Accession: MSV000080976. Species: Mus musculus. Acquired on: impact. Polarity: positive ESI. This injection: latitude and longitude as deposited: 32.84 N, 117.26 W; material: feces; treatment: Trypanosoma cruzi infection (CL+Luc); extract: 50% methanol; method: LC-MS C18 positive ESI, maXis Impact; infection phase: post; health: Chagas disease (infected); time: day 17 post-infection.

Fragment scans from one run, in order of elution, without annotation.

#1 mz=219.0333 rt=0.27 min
strong (>30%): 147.018 119.023 129.009 101.013
medium (5-30%): 131.023 143.023 161.035 137.033 121.022 173.033

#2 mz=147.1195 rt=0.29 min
strong (>30%): 84.086 84.050
medium (5-30%): 85.090 100.117 87.050
weak (<5%): 130.090 67.060 102.059 105.007 74.028

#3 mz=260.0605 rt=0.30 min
strong (>30%): 147.018 129.008 190.993
medium (5-30%): 119.023 131.024 161.033 143.023 173.033 155.023 192.990

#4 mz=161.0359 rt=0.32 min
strong (>30%): 133.039 103.029 121.039 151.049 86.999
medium (5-30%): 105.008 85.019 115.028 101.065 131.024

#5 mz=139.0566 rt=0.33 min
strong (>30%): 93.050 121.044
medium (5-30%): 95.066 139.055 110.039 137.050 119.041 94.053 66.040 81.050

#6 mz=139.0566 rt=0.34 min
strong (>30%): 93.050 121.045
medium (5-30%): 137.051 110.040 119.040 139.054 95.066 94.049 81.049
weak (<5%): 66.039

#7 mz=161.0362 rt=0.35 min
strong (>30%): 133.039 103.029 151.049 121.039 86.998 105.008 85.018 115.028
medium (5-30%): 131.023 149.034

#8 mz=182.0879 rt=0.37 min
strong (>30%): 91.060 136.080 123.048 119.054 95.055
medium (5-30%): 107.054 105.049 147.049 131.023 118.070

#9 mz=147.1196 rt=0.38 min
strong (>30%): 84.087 84.050
medium (5-30%): 100.117 85.092 105.008 86.997 119.024
weak (<5%): 137.035 102.060 84.967

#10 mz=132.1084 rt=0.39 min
strong (>30%): 86.102
medium (5-30%): 69.077 84.087
weak (<5%): 105.008 87.107 70.071 73.072 85.034 88.997 87.033

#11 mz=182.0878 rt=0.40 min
strong (>30%): 91.059 136.080 119.054 123.049 95.054
medium (5-30%): 107.055 105.050 118.069 109.069 92.062

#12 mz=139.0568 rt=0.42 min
strong (>30%): 93.050 121.044 137.050
medium (5-30%): 110.039 139.055 119.040 95.065 94.051
weak (<5%): 66.040 97.045

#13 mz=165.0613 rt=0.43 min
strong (>30%): 95.054 105.050 84.965 119.054
medium (5-30%): 123.049 91.061 119.025 149.051 124.056 77.045

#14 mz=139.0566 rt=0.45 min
strong (>30%): 93.050 121.044 137.050
medium (5-30%): 119.040 110.040 139.055 95.066 94.050 66.040
weak (<5%): 120.040

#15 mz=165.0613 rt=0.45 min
strong (>30%): 95.054 105.049 91.059 123.049 84.965
medium (5-30%): 119.054 149.051 124.055 77.045 119.026

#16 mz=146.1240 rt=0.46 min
strong (>30%): 84.086 100.117 84.050 85.094
medium (5-30%): 91.060 84.965 70.070 86.100 85.032 144.105

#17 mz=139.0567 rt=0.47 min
strong (>30%): 93.050 121.044 137.050 119.040 110.039
medium (5-30%): 95.066 139.053 94.047 82.046 120.043

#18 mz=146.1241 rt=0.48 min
strong (>30%): 84.086 100.116 84.050
medium (5-30%): 119.053 85.093 91.060 70.070 128.054 130.090 146.122

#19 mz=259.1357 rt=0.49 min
strong (>30%): 84.086 86.102 132.106 195.117 213.127
medium (5-30%): 229.044 170.085 168.107 130.055 149.035

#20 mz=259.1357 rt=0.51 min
strong (>30%): 84.087 86.102 195.118 213.128 132.107
medium (5-30%): 170.086 130.055 149.033 168.106 229.044

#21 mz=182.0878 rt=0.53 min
strong (>30%): 91.059 136.080 119.054 95.054 123.049
medium (5-30%): 107.054 105.049 118.069 147.048 92.063

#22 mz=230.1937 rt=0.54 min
strong (>30%): 100.081
medium (5-30%): 114.097 84.087 86.102 84.050 205.022 86.996 105.007 132.107 206.025

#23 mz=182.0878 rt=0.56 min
strong (>30%): 91.059 136.080 119.054 123.049 95.054
medium (5-30%): 107.054 105.050 118.070 147.048
weak (<5%): 92.062

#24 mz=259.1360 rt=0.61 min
strong (>30%): 84.086
medium (5-30%): 86.102 195.117 213.128 132.107 170.085 130.055 168.107 84.050 142.055

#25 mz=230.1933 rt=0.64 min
strong (>30%): 100.081
medium (5-30%): 86.102 114.096 84.086 132.106 101.084
weak (<5%): 70.071 110.076 203.053 119.025

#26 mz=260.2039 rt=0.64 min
strong (>30%): 84.086
medium (5-30%): 86.102 132.107 130.053 195.115 84.050 213.127 130.089 168.105 170.086

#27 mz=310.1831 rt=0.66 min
strong (>30%): 238.005 84.086 256.017 219.995 132.106
medium (5-30%): 136.079 162.058 86.102 123.049 110.076

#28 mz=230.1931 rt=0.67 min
strong (>30%): 100.081
medium (5-30%): 114.096 86.102 70.071 84.086 72.087
weak (<5%): 213.165 101.084 162.057 129.106

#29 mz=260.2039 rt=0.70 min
strong (>30%): 84.086
medium (5-30%): 86.102 130.054 84.050 195.117 213.129 127.091 129.107 130.091 147.118

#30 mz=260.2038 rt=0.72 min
strong (>30%): 84.086
medium (5-30%): 86.101 130.054 84.050 129.106 130.092 147.116 127.090 189.012
weak (<5%): 195.117
